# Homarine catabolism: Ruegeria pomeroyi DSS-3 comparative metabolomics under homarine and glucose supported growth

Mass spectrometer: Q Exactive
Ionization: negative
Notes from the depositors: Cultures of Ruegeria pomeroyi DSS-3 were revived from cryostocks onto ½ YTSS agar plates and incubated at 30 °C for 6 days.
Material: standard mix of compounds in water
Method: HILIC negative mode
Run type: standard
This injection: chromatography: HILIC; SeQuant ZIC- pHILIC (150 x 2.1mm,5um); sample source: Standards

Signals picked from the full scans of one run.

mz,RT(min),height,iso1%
112.0141,16.63,4.2e4,-
230.1045,16.64,4.9e4,-
125.0709,16.64,4.5e4,-
149.0346,16.64,4.3e4,-
155.0453,16.64,4.0e4,-
239.1049,16.64,3.8e4,-
95.0602,16.66,4.3e4,-
211.0732,16.66,4.0e4,-
61.0023,16.67,6.9e4,-
257.9474,16.69,4.6e4,-
122.0712,16.69,3.8e4,-
258.9440,16.70,3.7e4,-
95.0238,16.72,2.5e5,-
177.0411,16.72,4.5e4,-
134.0460,16.72,4.2e4,-
85.0395,16.74,5.3e4,-
146.0237,16.75,3.6e4,-
61.0168,16.80,1.0e5,-
243.0999,16.80,5.2e4,-
80.9639,16.81,4.0e5,-
172.0620,16.81,1.2e5,-
178.0614,16.81,8.1e4,-
200.0573,16.81,6.2e4,-
196.0622,16.81,5.8e4,-
199.0618,16.81,4.8e4,-
158.0715,16.81,4.6e4,-
169.0511,16.81,4.4e4,-
180.0771,16.81,4.2e4,-
174.0777,16.83,5.2e4,-
173.9768,16.83,4.2e4,-
107.0369,16.84,4.0e4,-
176.9318,16.84,3.8e4,-
61.0045,16.86,5.2e4,-
117.0909,16.89,4.7e4,-
150.9584,16.89,4.0e4,-
230.9671,16.89,3.6e4,-
134.0458,16.91,3.9e4,-
61.0093,16.91,3.7e4,-
226.8151,16.92,4.4e4,-
214.0811,16.95,7.6e4,-
